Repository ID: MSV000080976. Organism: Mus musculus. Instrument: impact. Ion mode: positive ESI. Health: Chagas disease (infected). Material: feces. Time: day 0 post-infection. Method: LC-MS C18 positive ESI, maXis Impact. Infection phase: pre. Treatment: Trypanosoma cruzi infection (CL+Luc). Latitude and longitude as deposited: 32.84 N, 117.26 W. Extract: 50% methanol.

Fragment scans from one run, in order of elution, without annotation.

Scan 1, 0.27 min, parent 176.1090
m/z & 相対強度 \\
70.0706 & 10000 \\
71.0741 & 639 \\
84.0833 & 695 \\
98.0647 & 2061 \\
113.0756 & 4373 \\
114.0608 & 717 \\
116.0732 & 677 \\
130.1015 & 756 \\
131.0227 & 1194 \\
143.0237 & 645 \\
149.0333 & 617 \\
159.0796 & 1250 \\
161.0322 & 850 \\
174.1256 & 672 \\

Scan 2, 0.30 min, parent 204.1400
m/z & 相対強度 \\
71.0666 & 889 \\
119.0230 & 1273 \\
120.0222 & 790 \\
133.0401 & 794 \\
145.9869 & 927 \\
156.9772 & 864 \\
158.1322 & 10000 \\
163.9977 & 1179 \\
164.9945 & 1812 \\
165.9999 & 927 \\
174.9893 & 864 \\
177.0291 & 811 \\
195.0394 & 1973 \\
204.1365 & 2898 \\

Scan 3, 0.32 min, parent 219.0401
m/z & 相対強度 \\
84.9646 & 2629 \\
101.0132 & 6338 \\
113.0127 & 1909 \\
119.0228 & 9829 \\
129.0074 & 8862 \\
131.0083 & 1897 \\
131.0224 & 3413 \\
137.0333 & 2827 \\
143.0219 & 3162 \\
147.0176 & 10000 \\
149.0187 & 1985 \\
149.0309 & 2147 \\
161.0340 & 3074 \\
162.9972 & 3303 \\

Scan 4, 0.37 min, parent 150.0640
m/z & 相対強度 \\
68.9880 & 3359 \\
82.0187 & 1776 \\
84.0498 & 3762 \\
86.9972 & 9316 \\
87.9980 & 1370 \\
96.9927 & 1682 \\
100.0291 & 2260 \\
105.0079 & 10000 \\
106.0079 & 1356 \\
110.0136 & 1849 \\
123.0187 & 3687 \\
128.0230 & 3958 \\
135.0355 & 1899 \\
146.0338 & 1598 \\

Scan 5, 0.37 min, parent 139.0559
m/z & 相対強度 \\
68.0556 & 491 \\
81.0503 & 2321 \\
82.0454 & 422 \\
93.0497 & 10000 \\
94.0458 & 561 \\
95.0647 & 2252 \\
97.0444 & 501 \\
98.9794 & 478 \\
110.0391 & 3281 \\
119.0389 & 3313 \\
120.0411 & 471 \\
121.0432 & 3979 \\
137.0498 & 4814 \\
139.0547 & 1240 \\

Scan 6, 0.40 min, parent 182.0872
m/z & 相対強度 \\
91.0592 & 10000 \\
92.0610 & 618 \\
95.0537 & 4692 \\
103.0588 & 593 \\
105.0496 & 1334 \\
107.0530 & 1638 \\
118.0691 & 712 \\
119.0535 & 6045 \\
123.0484 & 5259 \\
131.0233 & 1392 \\
136.0799 & 7012 \\
147.0478 & 912 \\
148.0429 & 899 \\
149.0342 & 989 \\

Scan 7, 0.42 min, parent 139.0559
m/z & 相対強度 \\
81.0507 & 497 \\
82.0451 & 833 \\
92.0290 & 770 \\
93.0493 & 10000 \\
94.0464 & 1720 \\
95.0635 & 940 \\
110.0393 & 4485 \\
111.0423 & 380 \\
119.0396 & 5244 \\
120.0261 & 528 \\
120.0414 & 600 \\
121.0435 & 5127 \\
137.0498 & 9082 \\
139.0553 & 1459 \\

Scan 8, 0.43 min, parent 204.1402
m/z & 相対強度 \\
70.0708 & 641 \\
71.0541 & 1095 \\
71.0659 & 1241 \\
84.0865 & 406 \\
99.0488 & 526 \\
134.0858 & 577 \\
138.0584 & 549 \\
156.9828 & 599 \\
158.1330 & 10000 \\
159.1336 & 571 \\
174.9935 & 468 \\
177.0300 & 634 \\
195.0397 & 997 \\
204.1377 & 3916 \\

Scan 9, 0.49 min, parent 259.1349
m/z & 相対強度 \\
84.0859 & 10000 \\
86.1027 & 2196 \\
114.0599 & 720 \\
131.0245 & 1328 \\
142.0548 & 1165 \\
149.0340 & 2225 \\
162.0611 & 735 \\
168.1060 & 1931 \\
170.0836 & 1991 \\
195.1167 & 3696 \\
213.0288 & 824 \\
213.1279 & 3550 \\
215.1409 & 1115 \\
231.0393 & 1654 \\

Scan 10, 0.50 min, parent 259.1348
m/z & 相対強度 \\
84.0859 & 10000 \\
86.1016 & 3438 \\
114.0588 & 1057 \\
130.0546 & 1013 \\
131.0235 & 1764 \\
132.1063 & 1165 \\
142.0537 & 1262 \\
149.0329 & 1057 \\
168.1065 & 1295 \\
170.0830 & 1746 \\
195.1167 & 3599 \\
213.1265 & 3818 \\
215.1427 & 959 \\
254.0570 & 992 \\

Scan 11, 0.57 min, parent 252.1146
m/z & 相対強度 \\
84.0861 & 249 \\
110.0754 & 267 \\
119.0374 & 492 \\
136.0662 & 10000 \\
137.0491 & 1292 \\
162.0599 & 281 \\
162.0819 & 1012 \\
188.0576 & 210 \\
192.0549 & 363 \\
203.0526 & 201 \\

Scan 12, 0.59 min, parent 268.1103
m/z & 相対強度 \\
84.0856 & 1254 \\
96.0485 & 353 \\
110.0757 & 595 \\
119.0409 & 307 \\
130.0908 & 762 \\
136.0662 & 10000 \\
137.0640 & 537 \\
137.1127 & 704 \\
143.0231 & 319 \\
152.0610 & 4414 \\
153.0465 & 511 \\
153.0644 & 422 \\
166.1015 & 368 \\
221.1689 & 392 \\

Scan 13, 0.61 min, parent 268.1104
m/z & 相対強度 \\
70.0713 & 322 \\
84.0857 & 1345 \\
96.0491 & 807 \\
110.0747 & 581 \\
130.0907 & 710 \\
135.0349 & 829 \\
136.0662 & 10000 \\
137.0706 & 478 \\
137.1110 & 359 \\
150.0587 & 427 \\
152.0609 & 5713 \\
153.0480 & 392 \\
221.1697 & 341 \\
266.1931 & 386 \\

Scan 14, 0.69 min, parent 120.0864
m/z & 相対強度 \\
77.0436 & 2969 \\
78.0473 & 462 \\
91.0590 & 4585 \\
95.0534 & 2686 \\
103.0590 & 10000 \\
104.0625 & 462 \\
105.0494 & 6328 \\
106.0545 & 593 \\
120.0853 & 1843 \\

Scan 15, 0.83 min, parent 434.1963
m/z & 相対強度 \\
127.0905 & 1815 \\
151.0907 & 627 \\
169.1012 & 3582 \\
201.0735 & 2820 \\
240.1746 & 792 \\
257.1971 & 703 \\
272.1479 & 1089 \\
306.1314 & 891 \\
323.1617 & 1361 \\
374.1706 & 856 \\
392.1796 & 1760 \\
393.1829 & 650 \\
416.1786 & 1233 \\
434.1915 & 10000 \\

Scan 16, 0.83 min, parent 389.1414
m/z & 相対強度 \\
84.0862 & 263 \\
103.0587 & 580 \\
120.0848 & 10000 \\
121.0882 & 1066 \\
126.0587 & 208 \\
131.0530 & 468 \\
138.0601 & 400 \\
149.0641 & 584 \\
162.0595 & 904 \\
166.0903 & 6182 \\
167.0942 & 589 \\

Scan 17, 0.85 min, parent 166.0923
m/z & 相対強度 \\
77.0441 & 408 \\
79.0596 & 468 \\
91.0591 & 746 \\
93.0746 & 710 \\
95.0540 & 446 \\
103.0588 & 7495 \\
104.0620 & 511 \\
105.0493 & 1278 \\
119.0773 & 206 \\
120.0851 & 10000 \\
121.0883 & 606 \\

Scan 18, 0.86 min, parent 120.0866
m/z & 相対強度 \\
77.0442 & 3354 \\
78.0510 & 287 \\
91.0592 & 4399 \\
92.0584 & 294 \\
95.0537 & 2559 \\
102.0501 & 867 \\
103.0587 & 10000 \\
104.0624 & 1488 \\
105.0491 & 8066 \\
106.0521 & 464 \\
118.0698 & 670 \\
120.0848 & 1577 \\

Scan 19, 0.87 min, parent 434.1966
m/z & 相対強度 \\
120.0845 & 1174 \\
127.0898 & 1188 \\
169.1007 & 3840 \\
201.0727 & 3127 \\
202.0756 & 737 \\
240.1745 & 892 \\
257.1989 & 1066 \\
272.1439 & 771 \\
306.1320 & 1077 \\
323.1595 & 1987 \\
374.1669 & 761 \\
392.1819 & 2524 \\
416.1765 & 890 \\
434.1911 & 10000 \\

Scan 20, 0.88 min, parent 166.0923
m/z & 相対強度 \\
77.0435 & 402 \\
79.0592 & 428 \\
91.0593 & 746 \\
93.0748 & 710 \\
95.0538 & 497 \\
103.0588 & 7637 \\
104.0621 & 490 \\
105.0491 & 1135 \\
107.0535 & 253 \\
119.0772 & 210 \\
120.0851 & 10000 \\
121.0884 & 640 \\

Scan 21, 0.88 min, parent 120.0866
m/z & 相対強度 \\
77.0439 & 3362 \\
78.0474 & 487 \\
91.0585 & 4937 \\
92.0604 & 688 \\
93.0740 & 366 \\
95.0543 & 3396 \\
96.0562 & 376 \\
102.0514 & 1143 \\
103.0588 & 10000 \\
104.0637 & 1025 \\
105.0493 & 7451 \\
106.0519 & 1036 \\
118.0699 & 1272 \\
120.0844 & 1913 \\

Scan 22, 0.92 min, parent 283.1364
m/z & 相対強度 \\
84.0852 & 1332 \\
86.1015 & 838 \\
118.0707 & 1469 \\
120.0862 & 5234 \\
132.0839 & 867 \\
136.0796 & 1533 \\
144.0850 & 3208 \\
146.0640 & 10000 \\
157.0829 & 1139 \\
159.0954 & 2206 \\
165.0586 & 1376 \\
188.0748 & 6997 \\
281.1506 & 1361 \\
283.1390 & 974 \\

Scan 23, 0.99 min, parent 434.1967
m/z & 相対強度 \\
127.0904 & 2009 \\
159.0623 & 745 \\
169.1007 & 4546 \\
183.1156 & 665 \\
201.0727 & 3450 \\
235.0610 & 659 \\
257.1992 & 1096 \\
272.1440 & 893 \\
289.1713 & 784 \\
306.1330 & 974 \\
323.1597 & 1255 \\
392.1811 & 1772 \\
416.1808 & 786 \\
434.1903 & 10000 \\

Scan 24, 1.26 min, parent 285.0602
m/z & 相対強度 \\
84.0854 & 470 \\
118.0699 & 1440 \\
130.0708 & 485 \\
132.0851 & 799 \\
142.0690 & 564 \\
143.0763 & 443 \\
144.0853 & 2155 \\
146.0645 & 10000 \\
147.0684 & 437 \\
159.0955 & 1896 \\
170.0625 & 708 \\
188.0744 & 7168 \\
189.0770 & 967 \\
203.0889 & 422 \\

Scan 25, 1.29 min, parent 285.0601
m/z & 相対強度 \\
118.0702 & 2141 \\
130.0684 & 787 \\
132.0835 & 949 \\
142.0691 & 638 \\
144.0852 & 2203 \\
145.0912 & 492 \\
146.0641 & 10000 \\
147.0675 & 586 \\
157.0823 & 512 \\
159.0965 & 2288 \\
170.0645 & 855 \\
188.0735 & 9419 \\
189.0762 & 894 \\
203.0834 & 525 \\

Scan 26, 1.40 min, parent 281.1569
m/z & 相対強度 \\
72.0853 & 1019 \\
84.0863 & 532 \\
91.0586 & 1135 \\
107.0523 & 570 \\
110.0770 & 532 \\
116.0754 & 1295 \\
119.0516 & 1367 \\
136.0801 & 10000 \\
137.0830 & 1096 \\
146.0652 & 698 \\
165.0598 & 1041 \\
166.0760 & 2059 \\
188.0769 & 543 \\
281.1595 & 570 \\

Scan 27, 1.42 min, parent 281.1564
m/z & 相対強度 \\
70.0706 & 731 \\
72.0855 & 918 \\
84.0861 & 653 \\
91.0599 & 1534 \\
116.0742 & 1721 \\
119.0538 & 1196 \\
120.0844 & 552 \\
136.0798 & 10000 \\
137.0837 & 479 \\
146.0644 & 644 \\
149.0252 & 502 \\
149.0501 & 653 \\
165.0577 & 1009 \\
166.0746 & 1721 \\

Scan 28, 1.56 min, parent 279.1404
m/z & 相対強度 \\
70.0709 & 767 \\
84.0492 & 391 \\
84.0843 & 842 \\
91.0588 & 682 \\
110.1015 & 426 \\
116.0754 & 3293 \\
118.0865 & 401 \\
119.0532 & 3213 \\
121.0689 & 381 \\
130.0909 & 386 \\
134.0658 & 612 \\
136.0805 & 10000 \\
137.0831 & 817 \\
235.1462 & 797 \\

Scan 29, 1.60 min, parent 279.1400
m/z & 相対強度 \\
70.0712 & 718 \\
72.0848 & 409 \\
91.0598 & 1202 \\
100.0800 & 893 \\
110.0730 & 529 \\
116.0733 & 2255 \\
118.0914 & 1242 \\
119.0531 & 1566 \\
136.0794 & 10000 \\
137.0837 & 1072 \\
233.1642 & 394 \\
235.1453 & 384 \\

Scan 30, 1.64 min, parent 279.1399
m/z & 相対強度 \\
70.0718 & 1449 \\
91.0603 & 1206 \\
100.0799 & 2288 \\
101.0826 & 476 \\
107.0540 & 487 \\
109.0691 & 541 \\
116.0752 & 1066 \\
118.0904 & 2510 \\
119.0529 & 2098 \\
123.0848 & 460 \\
134.0638 & 438 \\
136.0801 & 10000 \\
137.0841 & 562 \\
147.0451 & 433 \\

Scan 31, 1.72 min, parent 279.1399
m/z & 相対強度 \\
70.0709 & 489 \\
82.0718 & 505 \\
84.0846 & 630 \\
86.1015 & 489 \\
91.0593 & 1740 \\
100.0811 & 2903 \\
114.0598 & 468 \\
116.0751 & 2842 \\
118.0908 & 4229 \\
119.0536 & 2598 \\
123.0848 & 451 \\
136.0793 & 10000 \\
137.0838 & 1272 \\
148.1154 & 473 \\

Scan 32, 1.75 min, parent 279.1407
m/z & 相対強度 \\
70.0704 & 764 \\
91.0603 & 554 \\
100.0810 & 2947 \\
114.0597 & 399 \\
116.0737 & 2627 \\
118.0907 & 3154 \\
119.0547 & 1353 \\
123.0834 & 424 \\
128.0762 & 564 \\
136.0797 & 10000 \\
137.0825 & 1268 \\
149.0283 & 399 \\
277.1596 & 474 \\

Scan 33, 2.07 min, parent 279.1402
m/z & 相対強度 \\
70.0710 & 822 \\
84.0873 & 338 \\
91.0588 & 2057 \\
114.0597 & 207 \\
116.0744 & 3130 \\
118.0681 & 351 \\
118.0920 & 234 \\
119.0540 & 1830 \\
120.0845 & 588 \\
136.0797 & 10000 \\
137.0826 & 744 \\
144.0831 & 246 \\
147.0495 & 276 \\
166.0873 & 239 \\

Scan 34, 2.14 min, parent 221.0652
m/z & 相対強度 \\
86.0960 & 494 \\
107.0656 & 3145 \\
108.0728 & 6475 \\
159.0841 & 677 \\
185.0857 & 5425 \\
186.0929 & 10000 \\
187.1001 & 709 \\
221.0624 & 1556 \\

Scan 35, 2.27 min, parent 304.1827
m/z & 相対強度 \\
84.0847 & 1327 \\
85.0343 & 5464 \\
86.1009 & 1229 \\
97.0692 & 1425 \\
100.0798 & 7466 \\
102.0950 & 1859 \\
115.0803 & 2000 \\
125.0634 & 10000 \\
129.1067 & 1174 \\
143.0745 & 4417 \\
144.1064 & 2159 \\
146.0860 & 3604 \\
227.0956 & 2556 \\
245.1072 & 1658 \\

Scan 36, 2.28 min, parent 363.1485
m/z & 相対強度 \\
86.0405 & 977 \\
110.0756 & 272 \\
111.0607 & 463 \\
132.0841 & 463 \\
176.0735 & 281 \\
205.0968 & 318 \\
231.0757 & 454 \\
232.1114 & 563 \\
260.1051 & 3135 \\
276.1052 & 629 \\
278.1164 & 5327 \\
279.1160 & 569 \\
304.0945 & 10000 \\
305.0994 & 1144 \\

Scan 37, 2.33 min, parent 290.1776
m/z & 相対強度 \\
84.0850 & 688 \\
86.1023 & 757 \\
123.0515 & 503 \\
131.0872 & 613 \\
132.1049 & 1971 \\
134.0625 & 480 \\
136.0656 & 2537 \\
143.1221 & 1376 \\
152.0603 & 971 \\
155.0765 & 746 \\
162.0597 & 10000 \\
163.0607 & 884 \\
189.1288 & 515 \\
242.0133 & 2000 \\

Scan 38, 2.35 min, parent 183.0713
m/z & 相対強度 \\
69.0013 & 645 \\
79.0593 & 689 \\
91.0601 & 1182 \\
95.0523 & 549 \\
97.9734 & 2460 \\
107.0549 & 672 \\
109.0693 & 1473 \\
113.9685 & 2090 \\
119.0536 & 1121 \\
123.0488 & 10000 \\
124.0527 & 773 \\
131.9740 & 443 \\
137.0634 & 7344 \\

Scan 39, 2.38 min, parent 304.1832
m/z & 相対強度 \\
84.0860 & 1622 \\
85.0335 & 8271 \\
97.0686 & 2673 \\
100.0815 & 5503 \\
102.0962 & 2834 \\
115.0791 & 2852 \\
123.1236 & 992 \\
125.0641 & 10000 \\
143.0745 & 4180 \\
144.1074 & 1880 \\
145.1011 & 1548 \\
146.0862 & 2362 \\
227.0939 & 2269 \\
245.1069 & 1646 \\

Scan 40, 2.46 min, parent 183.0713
m/z & 相対強度 \\
69.0010 & 991 \\
91.0589 & 3210 \\
95.0539 & 735 \\
97.9733 & 1458 \\
103.0584 & 598 \\
105.0497 & 854 \\
109.0690 & 1464 \\
113.9696 & 1418 \\
118.9452 & 742 \\
119.0539 & 1708 \\
123.0480 & 10000 \\
131.9806 & 624 \\
136.9565 & 945 \\
137.0634 & 5205 \\

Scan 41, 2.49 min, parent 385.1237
m/z & 相対強度 \\
84.0516 & 806 \\
97.0330 & 698 \\
110.0732 & 1294 \\
112.0553 & 8267 \\
116.0741 & 687 \\
120.0481 & 897 \\
144.0710 & 1742 \\
147.0591 & 5093 \\
162.0600 & 2095 \\
187.1109 & 749 \\
190.0651 & 10000 \\
224.0521 & 755 \\
227.0256 & 783 \\
242.0626 & 1351 \\

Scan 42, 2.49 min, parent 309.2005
m/z & 相対強度 \\
84.0859 & 1205 \\
107.0555 & 663 \\
137.1118 & 10000 \\
140.0750 & 916 \\
220.1840 & 1594 \\
221.1685 & 4352 \\
222.1708 & 705 \\
222.2015 & 698 \\
262.1940 & 1648 \\
264.2098 & 8725 \\
265.2140 & 1478 \\
266.1886 & 3832 \\
267.1910 & 854 \\
309.2027 & 3317 \\

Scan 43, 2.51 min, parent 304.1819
m/z & 相対強度 \\
69.0761 & 484 \\
85.0336 & 6587 \\
97.0694 & 1763 \\
115.0796 & 2786 \\
125.0642 & 10000 \\
126.0667 & 750 \\
137.1107 & 562 \\
143.0744 & 4114 \\
144.1059 & 1884 \\
199.0997 & 429 \\
227.0948 & 2408 \\
245.1053 & 1295 \\
264.2094 & 357 \\
304.1791 & 5469 \\

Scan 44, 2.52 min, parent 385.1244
m/z & 相対強度 \\
84.0843 & 775 \\
86.1022 & 589 \\
97.0340 & 608 \\
101.0749 & 617 \\
112.0552 & 9067 \\
120.0847 & 937 \\
144.0712 & 1281 \\
147.0603 & 5347 \\
173.1336 & 603 \\
190.0644 & 10000 \\
191.0656 & 881 \\
242.0644 & 612 \\
245.0380 & 673 \\
361.0595 & 663 \\

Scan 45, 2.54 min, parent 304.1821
m/z & 相対強度 \\
69.0761 & 593 \\
84.0860 & 457 \\
85.0334 & 7222 \\
97.0697 & 2133 \\
115.0800 & 2795 \\
125.0640 & 10000 \\
126.0678 & 456 \\
137.1111 & 1093 \\
143.0746 & 2991 \\
144.1060 & 1508 \\
227.0950 & 2079 \\
245.1059 & 817 \\
264.2088 & 714 \\
304.1791 & 3938 \\

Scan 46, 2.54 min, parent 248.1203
m/z & 相対強度 \\
129.0739 & 487 \\
156.0857 & 1268 \\
182.0664 & 495 \\
189.1047 & 933 \\
202.0755 & 4170 \\
203.0824 & 1215 \\
214.0768 & 1775 \\
215.0837 & 6807 \\
216.0890 & 1517 \\
217.0996 & 4451 \\
218.1061 & 1473 \\
230.1073 & 8467 \\
231.1088 & 889 \\
248.1172 & 10000 \\

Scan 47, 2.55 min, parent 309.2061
m/z & 相対強度 \\
84.0860 & 903 \\
130.0908 & 726 \\
137.1114 & 10000 \\
138.1151 & 931 \\
205.1722 & 586 \\
220.1851 & 1256 \\
221.1682 & 4328 \\
222.1721 & 636 \\
222.1993 & 758 \\
262.1946 & 1479 \\
264.2101 & 5847 \\
265.2156 & 1253 \\
266.1901 & 3403 \\
309.2030 & 2952 \\

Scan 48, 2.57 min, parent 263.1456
m/z & 相対強度 \\
70.0709 & 1140 \\
103.0610 & 532 \\
107.0538 & 1624 \\
110.0742 & 755 \\
118.0713 & 479 \\
120.0832 & 954 \\
137.0633 & 795 \\
142.0689 & 2715 \\
145.0798 & 812 \\
170.0643 & 10000 \\
171.0673 & 804 \\
188.0751 & 4045 \\
189.0775 & 487 \\
202.1470 & 1075 \\

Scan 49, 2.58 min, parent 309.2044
m/z & 相対強度 \\
84.0861 & 2042 \\
86.1016 & 1616 \\
130.0900 & 1996 \\
137.1112 & 10000 \\
138.1140 & 1178 \\
140.0749 & 3117 \\
220.1842 & 918 \\
221.1693 & 3236 \\
262.1945 & 1678 \\
264.2102 & 6592 \\
265.2108 & 1492 \\
266.1898 & 3621 \\
269.1534 & 1211 \\
309.2019 & 2392 \\

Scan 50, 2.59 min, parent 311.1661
m/z & 相対強度 \\
70.0712 & 952 \\
84.0859 & 4097 \\
86.1030 & 1083 \\
110.0777 & 1427 \\
125.0514 & 2284 \\
130.0911 & 2070 \\
137.1111 & 1636 \\
140.0744 & 9370 \\
224.1344 & 1522 \\
265.2130 & 1124 \\
267.1716 & 1092 \\
269.1544 & 1880 \\
309.2015 & 2194 \\
311.1627 & 10000 \\

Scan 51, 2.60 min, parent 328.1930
m/z & 相対強度 \\
70.0711 & 942 \\
84.0838 & 1103 \\
86.1006 & 1318 \\
110.0755 & 5068 \\
116.0752 & 2010 \\
138.0643 & 802 \\
156.0807 & 1042 \\
213.1275 & 1970 \\
217.1215 & 938 \\
254.1656 & 807 \\
266.1125 & 812 \\
282.1829 & 10000 \\
283.1860 & 1404 \\
328.1894 & 4832 \\

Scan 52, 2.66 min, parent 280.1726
m/z & 相対強度 \\
84.0856 & 938 \\
86.1019 & 3035 \\
109.0774 & 687 \\
121.0812 & 1180 \\
129.1098 & 713 \\
136.0797 & 800 \\
137.0639 & 10000 \\
138.0674 & 1301 \\
162.0589 & 2269 \\
175.1259 & 2817 \\
177.1411 & 1197 \\
192.1533 & 1240 \\
193.1362 & 2727 \\
238.1581 & 1409 \\

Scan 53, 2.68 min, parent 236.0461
m/z & 相対強度 \\
116.0546 & 1042 \\
133.0571 & 1146 \\
134.0641 & 1716 \\
144.0493 & 2140 \\
161.0513 & 3047 \\
162.0584 & 10000 \\
163.0618 & 1207 \\
178.0540 & 1370 \\
190.0527 & 949 \\
202.0216 & 692 \\
208.0100 & 1036 \\
208.0637 & 1744 \\
210.0463 & 975 \\
220.0314 & 809 \\

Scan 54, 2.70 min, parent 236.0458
m/z & 相対強度 \\
116.0537 & 942 \\
133.0577 & 830 \\
134.0638 & 1893 \\
144.0482 & 1588 \\
148.0433 & 822 \\
161.0517 & 1187 \\
162.0584 & 10000 \\
163.0605 & 1063 \\
163.0903 & 755 \\
190.0529 & 1120 \\
208.0647 & 887 \\
210.0496 & 918 \\
220.0314 & 839 \\
228.0609 & 782 \\

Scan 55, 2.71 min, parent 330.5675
m/z & 相対強度 \\
162.0590 & 10000 \\
163.0624 & 1057 \\
190.0533 & 446 \\
192.0379 & 478 \\
202.0217 & 598 \\
210.0469 & 721 \\
220.0313 & 886 \\
238.0424 & 1238 \\
246.0105 & 759 \\
254.0359 & 731 \\
256.0522 & 1548 \\
264.0215 & 1581 \\
282.0323 & 3672 \\
300.0415 & 486 \\

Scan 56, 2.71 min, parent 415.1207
m/z & 相対強度 \\
162.0589 & 10000 \\
163.0621 & 1077 \\
190.0536 & 2260 \\
191.0572 & 259 \\
208.0640 & 4004 \\
209.0668 & 487 \\

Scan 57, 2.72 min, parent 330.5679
m/z & 相対強度 \\
162.0591 & 10000 \\
163.0627 & 991 \\
190.0537 & 648 \\
202.0214 & 796 \\
210.0483 & 899 \\
220.0319 & 1055 \\
228.0579 & 688 \\
238.0424 & 1313 \\
246.0102 & 612 \\
254.0365 & 773 \\
256.0517 & 1353 \\
264.0203 & 1715 \\
282.0321 & 3447 \\
300.0409 & 616 \\

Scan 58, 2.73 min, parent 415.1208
m/z & 相対強度 \\
162.0590 & 10000 \\
163.0621 & 1050 \\
190.0535 & 2303 \\
191.0570 & 243 \\
208.0640 & 3816 \\
209.0670 & 454 \\

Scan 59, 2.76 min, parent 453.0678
m/z & 相対強度 \\
86.1016 & 2739 \\
110.0764 & 1357 \\
129.1058 & 1500 \\
162.0582 & 6108 \\
190.0533 & 1947 \\
208.0625 & 2318 \\
225.0993 & 1252 \\
245.1908 & 5410 \\
246.0147 & 2225 \\
256.0548 & 1302 \\
264.0224 & 4768 \\
282.0313 & 10000 \\
283.0323 & 1724 \\
300.0417 & 1464 \\

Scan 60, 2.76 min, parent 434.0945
m/z & 相対強度 \\
162.0591 & 5859 \\
163.0625 & 622 \\
190.0538 & 1116 \\
203.1070 & 287 \\
208.0644 & 1552 \\
225.0777 & 351 \\
230.0460 & 10000 \\
231.0496 & 426 \\
246.0127 & 518 \\
256.0527 & 414 \\
264.0220 & 1091 \\
282.0315 & 2727 \\
283.0339 & 302 \\
300.0426 & 591 \\

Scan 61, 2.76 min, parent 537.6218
m/z & 相対強度 \\
162.0589 & 10000 \\
163.0630 & 1396 \\
190.0538 & 3865 \\
208.0643 & 5532 \\
246.0094 & 728 \\
264.0216 & 1788 \\
282.0323 & 5005 \\
300.0412 & 982 \\
327.0425 & 742 \\
328.0377 & 1554 \\
328.1878 & 1071 \\
453.0618 & 5386 \\
454.0706 & 1530 \\
471.0710 & 2275 \\

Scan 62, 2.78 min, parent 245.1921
m/z & 相対強度 \\
81.0755 & 2891 \\
85.0337 & 1554 \\
86.1018 & 10000 \\
109.1058 & 1747 \\
123.1214 & 7578 \\
134.0653 & 1727 \\
144.0488 & 1925 \\
155.1213 & 1578 \\
162.0588 & 8892 \\
202.0210 & 1094 \\
210.0454 & 2039 \\
220.0335 & 1108 \\
228.0577 & 1237 \\
238.0426 & 2325 \\

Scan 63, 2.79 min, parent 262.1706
m/z & 相対強度 \\
81.0755 & 2213 \\
84.0856 & 412 \\
95.0908 & 313 \\
109.1065 & 1868 \\
110.0768 & 243 \\
120.0853 & 549 \\
123.1214 & 10000 \\
124.1247 & 1036 \\
142.0692 & 333 \\
151.1160 & 374 \\
162.0604 & 275 \\
169.1270 & 242 \\
170.0642 & 964 \\
188.0707 & 286 \\

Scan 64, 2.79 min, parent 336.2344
m/z & 相対強度 \\
72.0872 & 1990 \\
86.1006 & 1675 \\
99.0976 & 1732 \\
100.0807 & 10000 \\
107.0535 & 3635 \\
110.0754 & 1642 \\
121.0800 & 1194 \\
147.0594 & 2681 \\
171.1537 & 3445 \\
188.1797 & 2817 \\
206.1225 & 2251 \\
220.1369 & 3198 \\
319.2060 & 3169 \\
336.2300 & 5044 \\

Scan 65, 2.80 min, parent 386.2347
m/z & 相対強度 \\
95.0670 & 598 \\
110.0759 & 5249 \\
111.0782 & 442 \\
156.0812 & 2983 \\
157.0844 & 464 \\
171.1537 & 493 \\
202.0885 & 507 \\
219.1185 & 482 \\
265.1206 & 545 \\
338.2102 & 590 \\
340.2258 & 3933 \\
341.2288 & 659 \\
384.2142 & 650 \\
386.2316 & 10000 \\

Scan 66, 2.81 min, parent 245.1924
m/z & 相対強度 \\
69.0757 & 1379 \\
79.0610 & 775 \\
81.0752 & 2021 \\
84.0856 & 1517 \\
86.1016 & 10000 \\
102.0969 & 1017 \\
109.1059 & 1299 \\
123.1213 & 9849 \\
124.1246 & 785 \\
155.1216 & 1219 \\
162.0587 & 2573 \\
192.0350 & 740 \\
209.0978 & 750 \\
238.0390 & 747 \\

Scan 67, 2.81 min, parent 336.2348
m/z & 相対強度 \\
72.0851 & 1630 \\
84.0863 & 1527 \\
100.0805 & 10000 \\
107.0533 & 4497 \\
110.0744 & 1373 \\
121.0775 & 1248 \\
147.0596 & 5083 \\
171.1533 & 3357 \\
188.1804 & 1653 \\
201.1278 & 1234 \\
206.1213 & 1848 \\
220.1367 & 3352 \\
319.2059 & 2118 \\
336.2302 & 4529 \\

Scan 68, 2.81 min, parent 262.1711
m/z & 相対強度 \\
81.0749 & 1138 \\
95.0911 & 521 \\
107.0903 & 218 \\
109.1059 & 1520 \\
120.0851 & 607 \\
123.1211 & 10000 \\
124.1246 & 640 \\
151.1165 & 279 \\
162.0583 & 217 \\
170.0620 & 315 \\

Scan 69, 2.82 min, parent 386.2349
m/z & 相対強度 \\
95.0637 & 332 \\
110.0756 & 6313 \\
111.0757 & 369 \\
112.0914 & 513 \\
136.0811 & 555 \\
147.1156 & 311 \\
156.0804 & 4336 \\
338.2066 & 532 \\
340.2259 & 4856 \\
341.2249 & 1172 \\
342.2406 & 864 \\
384.2138 & 1052 \\
384.2511 & 343 \\
386.2302 & 10000 \\

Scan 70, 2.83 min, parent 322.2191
m/z & 相対強度 \\
110.0749 & 458 \\
151.1266 & 4658 \\
152.1291 & 485 \\
234.2002 & 671 \\
235.1833 & 2133 \\
236.2169 & 465 \\
276.2110 & 1740 \\
278.1351 & 1086 \\
278.2262 & 4001 \\
279.2317 & 484 \\
280.1709 & 681 \\
280.2038 & 1873 \\
320.2010 & 608 \\
322.2157 & 10000 \\

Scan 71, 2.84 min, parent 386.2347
m/z & 相対強度 \\
70.0699 & 782 \\
84.0862 & 1448 \\
110.0760 & 7104 \\
111.0800 & 748 \\
130.0892 & 594 \\
136.0814 & 1000 \\
156.0803 & 3628 \\
166.0956 & 602 \\
338.2124 & 1545 \\
340.2244 & 4546 \\
341.2330 & 1000 \\
384.2103 & 2008 \\
384.2552 & 1218 \\
386.2321 & 10000 \\

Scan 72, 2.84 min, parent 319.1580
m/z & 相対強度 \\
132.0488 & 786 \\
150.0593 & 602 \\
151.1277 & 2466 \\
231.0795 & 3098 \\
233.1427 & 703 \\
235.1850 & 1047 \\
259.1220 & 2676 \\
276.2096 & 1132 \\
277.1329 & 10000 \\
278.1360 & 1300 \\
278.2262 & 2473 \\
280.2062 & 959 \\
284.1153 & 1260 \\
302.1270 & 2810 \\

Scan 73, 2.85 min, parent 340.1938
m/z & 相対強度 \\
84.0847 & 1114 \\
86.1005 & 936 \\
110.0736 & 2313 \\
119.0640 & 1349 \\
121.0800 & 1102 \\
147.0593 & 10000 \\
147.0990 & 1114 \\
156.0853 & 1045 \\
162.0604 & 2078 \\
201.1280 & 1057 \\
209.1317 & 1298 \\
295.0977 & 1349 \\
322.1769 & 1343 \\
338.2075 & 1716 \\

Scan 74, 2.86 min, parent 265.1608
m/z & 相対強度 \\
70.0703 & 630 \\
72.0860 & 817 \\
103.0586 & 1043 \\
116.0751 & 2410 \\
117.0381 & 621 \\
120.0852 & 10000 \\
121.0874 & 667 \\
145.0323 & 2622 \\
149.0640 & 527 \\
177.0591 & 3408 \\
178.0629 & 336 \\
203.0491 & 411 \\
221.0588 & 1160 \\
247.0744 & 617 \\

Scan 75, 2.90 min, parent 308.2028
m/z & 相対強度 \\
70.0712 & 1282 \\
84.0859 & 1385 \\
86.1018 & 1497 \\
110.0757 & 1722 \\
137.1122 & 2369 \\
146.0309 & 1556 \\
170.1000 & 1643 \\
175.1248 & 3330 \\
203.0396 & 1989 \\
220.1849 & 2937 \\
221.1674 & 3530 \\
264.2097 & 6084 \\
266.1902 & 2286 \\
308.2007 & 10000 \\

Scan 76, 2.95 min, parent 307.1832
m/z & 相対強度 \\
70.0707 & 10000 \\
86.1016 & 2341 \\
110.0747 & 1794 \\
112.0911 & 6841 \\
121.0693 & 1840 \\
136.1156 & 1736 \\
137.0636 & 2905 \\
146.0638 & 2250 \\
156.0850 & 2003 \\
170.1004 & 5161 \\
203.0378 & 4448 \\
221.0462 & 3276 \\
264.2100 & 1814 \\
307.1808 & 3042 \\

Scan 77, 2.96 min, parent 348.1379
m/z & 相対強度 \\
70.0719 & 912 \\
84.0874 & 1096 \\
86.1026 & 920 \\
105.0629 & 837 \\
110.0751 & 916 \\
129.1063 & 1010 \\
132.0488 & 6133 \\
133.0531 & 880 \\
176.0738 & 966 \\
244.1116 & 4609 \\
248.1426 & 2524 \\
313.0937 & 844 \\
330.1229 & 10000 \\
331.1293 & 1539 \\

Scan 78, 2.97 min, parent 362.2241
m/z & 相対強度 \\
85.0336 & 5166 \\
95.0901 & 5361 \\
109.1060 & 2104 \\
137.1002 & 6226 \\
138.1028 & 770 \\
139.0798 & 2612 \\
144.1063 & 1898 \\
155.1109 & 2301 \\
165.0952 & 8213 \\
183.1063 & 1984 \\
201.1169 & 780 \\
229.1105 & 837 \\
239.1310 & 6846 \\
362.2200 & 10000 \\

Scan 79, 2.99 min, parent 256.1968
m/z & 相対強度 \\
79.0601 & 304 \\
84.0856 & 503 \\
96.0850 & 409 \\
120.0863 & 384 \\
122.1006 & 353 \\
124.1164 & 315 \\
132.0487 & 317 \\
180.1416 & 289 \\
192.1774 & 441 \\
220.1733 & 4712 \\
221.1751 & 367 \\
238.1828 & 6738 \\
239.1850 & 969 \\
256.1941 & 10000 \\

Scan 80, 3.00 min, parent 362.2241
m/z & 相対強度 \\
85.0335 & 4929 \\
95.0906 & 5728 \\
109.1059 & 2131 \\
137.1004 & 6426 \\
139.0796 & 2979 \\
144.1063 & 2029 \\
155.1109 & 2129 \\
165.0950 & 7749 \\
183.1056 & 2103 \\
201.1161 & 981 \\
229.1110 & 795 \\
239.1316 & 6382 \\
240.1346 & 781 \\
362.2202 & 10000 \\

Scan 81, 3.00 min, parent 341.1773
m/z & 相対強度 \\
86.1024 & 2004 \\
108.0489 & 8813 \\
109.0527 & 701 \\
110.0750 & 882 \\
122.0650 & 2450 \\
126.0589 & 6299 \\
138.0589 & 3691 \\
162.0589 & 3184 \\
166.0536 & 10000 \\
170.1209 & 1050 \\
251.1422 & 2457 \\
297.1478 & 7930 \\
298.1494 & 874 \\
341.1730 & 6050 \\

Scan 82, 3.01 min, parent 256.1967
m/z & 相対強度 \\
81.0746 & 660 \\
84.0856 & 897 \\
105.0746 & 631 \\
110.0766 & 1011 \\
112.1155 & 698 \\
120.0854 & 968 \\
122.1037 & 840 \\
137.0645 & 845 \\
199.0764 & 1182 \\
220.1732 & 3745 \\
225.0574 & 1509 \\
238.1834 & 7651 \\
239.1864 & 1068 \\
256.1935 & 10000 \\

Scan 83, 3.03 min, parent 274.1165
m/z & 相対強度 \\
91.0584 & 3823 \\
105.0742 & 10000 \\
107.0898 & 740 \\
109.0711 & 2264 \\
119.0544 & 1462 \\
133.0692 & 6006 \\
135.0839 & 757 \\
137.0632 & 2275 \\
151.0798 & 5786 \\
161.0629 & 1884 \\
179.0745 & 1115 \\
216.1626 & 850 \\
228.0439 & 1420 \\
246.0553 & 938 \\

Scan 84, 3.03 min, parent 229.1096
m/z & 相対強度 \\
105.0743 & 540 \\
110.0756 & 391 \\
115.0593 & 602 \\
130.0705 & 1156 \\
143.0768 & 1869 \\
144.0839 & 414 \\
146.0641 & 384 \\
154.0710 & 586 \\
157.0905 & 550 \\
158.1003 & 3435 \\
168.0830 & 895 \\
183.0956 & 10000 \\
184.0974 & 961 \\
229.1062 & 742 \\

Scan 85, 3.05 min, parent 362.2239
m/z & 相対強度 \\
85.0330 & 3572 \\
95.0901 & 3108 \\
109.1057 & 10000 \\
137.1003 & 3320 \\
139.0790 & 2054 \\
144.1062 & 1946 \\
155.1110 & 2471 \\
165.0946 & 3904 \\
216.0903 & 956 \\
239.1313 & 3440 \\
316.2161 & 4495 \\
317.2173 & 796 \\
360.1996 & 800 \\
362.2189 & 4185 \\

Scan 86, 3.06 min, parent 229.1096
m/z & 相対強度 \\
84.0844 & 699 \\
118.0692 & 439 \\
120.0853 & 391 \\
128.0529 & 593 \\
130.0890 & 466 \\
143.0792 & 573 \\
144.0854 & 490 \\
146.0630 & 964 \\
147.0717 & 387 \\
157.0891 & 581 \\
158.1018 & 537 \\
183.0949 & 10000 \\
184.0975 & 1122 \\
229.1080 & 1367 \\

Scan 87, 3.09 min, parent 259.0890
m/z & 相対強度 \\
103.0572 & 1213 \\
116.0744 & 967 \\
120.0851 & 6787 \\
133.0814 & 657 \\
146.0644 & 1509 \\
158.0747 & 735 \\
170.0767 & 2106 \\
188.0855 & 10000 \\
189.0894 & 833 \\
214.0648 & 8511 \\
215.0608 & 1277 \\
216.0803 & 1359 \\
232.0752 & 7739 \\
259.0858 & 9023 \\

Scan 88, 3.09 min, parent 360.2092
m/z & 相対強度 \\
84.0865 & 2627 \\
85.0330 & 3674 \\
86.1021 & 4656 \\
95.0901 & 3789 \\
109.1061 & 10000 \\
137.1001 & 3662 \\
139.0780 & 2391 \\
155.1115 & 3096 \\
165.0949 & 4626 \\
197.1330 & 3728 \\
242.1540 & 3252 \\
243.1373 & 2915 \\
316.2132 & 5454 \\
344.2016 & 3687 \\

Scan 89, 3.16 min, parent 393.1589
m/z & 相対強度 \\
204.0910 & 539 \\
216.0914 & 10000 \\
217.0943 & 1421 \\
218.1060 & 469 \\
230.1062 & 1295 \\
240.0908 & 4331 \\
241.0958 & 861 \\
246.1017 & 1498 \\
258.1014 & 453 \\
268.0861 & 914 \\
272.1157 & 570 \\
300.1118 & 6060 \\
301.1140 & 936 \\
393.1559 & 551 \\

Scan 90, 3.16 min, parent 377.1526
m/z & 相対強度 \\
172.0909 & 1246 \\
198.0704 & 367 \\
200.0845 & 486 \\
216.0800 & 880 \\
243.0907 & 10000 \\
244.0925 & 1339 \\
359.1365 & 430 \\
377.1475 & 3467 \\

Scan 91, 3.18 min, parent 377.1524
m/z & 相対強度 \\
84.0858 & 210 \\
99.0502 & 322 \\
120.0857 & 207 \\
129.1064 & 291 \\
172.0913 & 1582 \\
173.0948 & 201 \\
198.0708 & 401 \\
200.0873 & 443 \\
216.0809 & 1037 \\
243.0913 & 10000 \\
244.0931 & 1055 \\
359.1375 & 508 \\
377.1487 & 2886 \\
